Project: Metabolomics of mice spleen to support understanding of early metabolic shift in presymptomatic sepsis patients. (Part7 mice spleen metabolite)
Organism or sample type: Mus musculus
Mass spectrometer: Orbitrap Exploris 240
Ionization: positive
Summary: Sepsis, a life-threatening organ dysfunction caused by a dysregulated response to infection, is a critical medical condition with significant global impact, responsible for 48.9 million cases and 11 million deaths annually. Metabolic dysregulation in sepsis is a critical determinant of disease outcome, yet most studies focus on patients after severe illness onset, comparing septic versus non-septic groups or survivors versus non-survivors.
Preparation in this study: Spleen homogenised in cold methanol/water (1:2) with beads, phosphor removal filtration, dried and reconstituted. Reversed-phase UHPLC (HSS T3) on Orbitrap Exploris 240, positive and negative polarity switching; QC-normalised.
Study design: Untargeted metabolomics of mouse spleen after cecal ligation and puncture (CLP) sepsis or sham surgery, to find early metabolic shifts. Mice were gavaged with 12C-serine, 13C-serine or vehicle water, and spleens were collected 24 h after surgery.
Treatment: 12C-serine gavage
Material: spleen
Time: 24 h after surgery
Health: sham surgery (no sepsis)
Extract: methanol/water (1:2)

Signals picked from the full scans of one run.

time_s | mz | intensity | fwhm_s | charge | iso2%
479 | 187.148 | 3.6e5 | 3 | - | -
479 | 205.159 | 2.8e5 | 5 | - | -
479 | 255.136 | 2.8e5 | 3 | - | -
479 | 213.185 | 2.0e5 | 15 | - | -
479 | 179.107 | 1.7e5 | 18 | - | -
479 | 221.117 | 1.6e5 | 7 | - | -
479 | 153.091 | 1.6e5 | 50 | - | -
479 | 427.317 | 3.5e5 | 3 | - | -
479 | 223.169 | 2.9e5 | 16 | - | -
479 | 240.196 | 2.1e5 | 3 | - | -
479 | 382.296 | 1.7e5 | 3 | - | -
479 | 377.301 | 1.6e5 | 21 | - | -
480 | 209.154 | 1.3e6 | 3 | - | -
481 | 225.196 | 1.2e6 | 3 | - | -
481 | 228.269 | 6.9e5 | 3 | - | -
481 | 369.384 | 4.1e5 | 11 | - | -
481 | 285.206 | 2.8e5 | 5 | - | -
481 | 213.149 | 2.8e5 | 13 | - | -
481 | 307.188 | 2.6e5 | 4 | - | -
481 | 339.215 | 2.3e5 | 4 | - | -
481 | 534.291 | 2.2e5 | 3 | - | -
481 | 277.201 | 2.1e5 | 3 | - | -
481 | 295.190 | 5.5e5 | 3 | - | -
481 | 318.281 | 4.7e5 | 3 | - | -
481 | 490.265 | 3.8e5 | 3 | - | -
481 | 297.242 | 2.6e5 | 5 | - | -
482 | 198.185 | 5.0e5 | 3 | - | -
482 | 539.229 | 2.2e5 | 3 | - | -
482 | 238.142 | 2.2e5 | 3 | - | -
482 | 287.233 | 1.9e5 | 3 | - | -
483 | 288.290 | 9.9e5 | 7 | - | -
483 | 376.298 | 6.4e5 | 20 | - | -
483 | 384.275 | 3.8e5 | 6 | - | -
484 | 227.201 | 6.8e5 | 3 | - | -
484 | 648.149 | 3.9e5 | 3 | 1 | -
484 | 319.175 | 3.1e5 | 3 | - | -
484 | 210.185 | 3.0e5 | 3 | - | -
484 | 446.254 | 2.6e5 | 3 | - | -
485 | 249.206 | 1.5e6 | 5 | 1 | -
485 | 302.269 | 1.2e6 | 3 | - | -
485 | 184.170 | 3.4e5 | 4 | - | -
485 | 119.086 | 2.9e5 | 4 | - | -
485 | 437.194 | 2.5e5 | 3 | - | -
485 | 115.112 | 2.0e5 | 5 | - | -
485 | 683.294 | 1.8e5 | 73 | - | -
485 | 68.465 | 1.2e6 | 2 | - | -
485 | 684.165 | 8.8e5 | 3 | 1 | -
485 | 381.298 | 6.3e5 | 14 | - | -
485 | 219.138 | 5.9e5 | 4 | - | -
485 | 254.211 | 4.4e5 | 3 | - | -
485 | 68.576 | 4.3e5 | 3 | - | -
485 | 620.364 | 3.9e5 | 3 | - | -
485 | 173.154 | 3.5e5 | 5 | - | -
485 | 271.188 | 3.5e5 | 5 | - | -
486 | 272.222 | 2.9e5 | 3 | - | -
486 | 225.091 | 2.8e5 | 3 | - | -
487 | 230.248 | 7.0e5 | 3 | - | -
487 | 214.253 | 4.8e5 | 4 | - | -
487 | 258.279 | 2.7e5 | 3 | - | -
487 | 225.185 | 1.6e5 | 51 | - | -
487 | 331.217 | 3.0e5 | 4 | - | -
487 | 283.188 | 2.5e5 | 3 | - | -
487 | 87.077 | 2.5e5 | 7 | - | -
488 | 189.112 | 8.4e5 | 3 | - | -
488 | 129.055 | 7.2e5 | 3 | - | -
488 | 706.328 | 4.3e5 | 3 | - | -
488 | 253.180 | 4.2e5 | 6 | - | -
488 | 143.070 | 4.0e5 | 3 | - | -
488 | 111.044 | 3.2e5 | 3 | - | -
488 | 226.217 | 1.9e5 | 5 | - | -
488 | 209.154 | 1.6e6 | 4 | 1 | -
488 | 249.146 | 8.8e5 | 4 | - | -
488 | 135.117 | 3.9e5 | 4 | - | -
488 | 177.127 | 3.6e5 | 5 | - | -
488 | 153.127 | 3.4e5 | 3 | - | -
488 | 253.141 | 3.0e5 | 5 | - | -
488 | 219.174 | 3.0e5 | 5 | - | -
488 | 200.237 | 2.9e5 | 3 | - | -
488 | 149.132 | 2.6e5 | 5 | - | -
489 | 278.209 | 1.4e6 | 3 | 1 | -
489 | 221.117 | 1.3e6 | 3 | - | -
489 | 290.269 | 1.1e6 | 3 | - | -
489 | 277.180 | 9.8e5 | 3 | 1 | -
489 | 310.235 | 7.5e5 | 3 | - | -
489 | 294.206 | 3.5e5 | 5 | - | -
489 | 149.060 | 3.3e5 | 3 | - | -
489 | 135.080 | 3.1e5 | 7 | - | -
489 | 243.243 | 2.0e5 | 3 | - | -
489 | 201.128 | 1.8e5 | 2 | - | -
489 | 221.190 | 1.7e5 | 4 | - | -
490 | 172.170 | 1.7e6 | 3 | 1 | -
490 | 239.201 | 2.0e5 | 5 | - | -
490 | 387.193 | 3.0e5 | 3 | - | -
490 | 182.009 | 2.0e5 | 3 | - | -
492 | 347.125 | 1.2e6 | 5 | 1 | -
492 | 223.075 | 3.2e5 | 3 | - | -
492 | 252.172 | 2.4e5 | 3 | - | -
492 | 363.099 | 1.9e5 | 5 | - | -
493 | 311.128 | 5.5e5 | 3 | - | -
493 | 344.243 | 3.1e5 | 3 | - | -
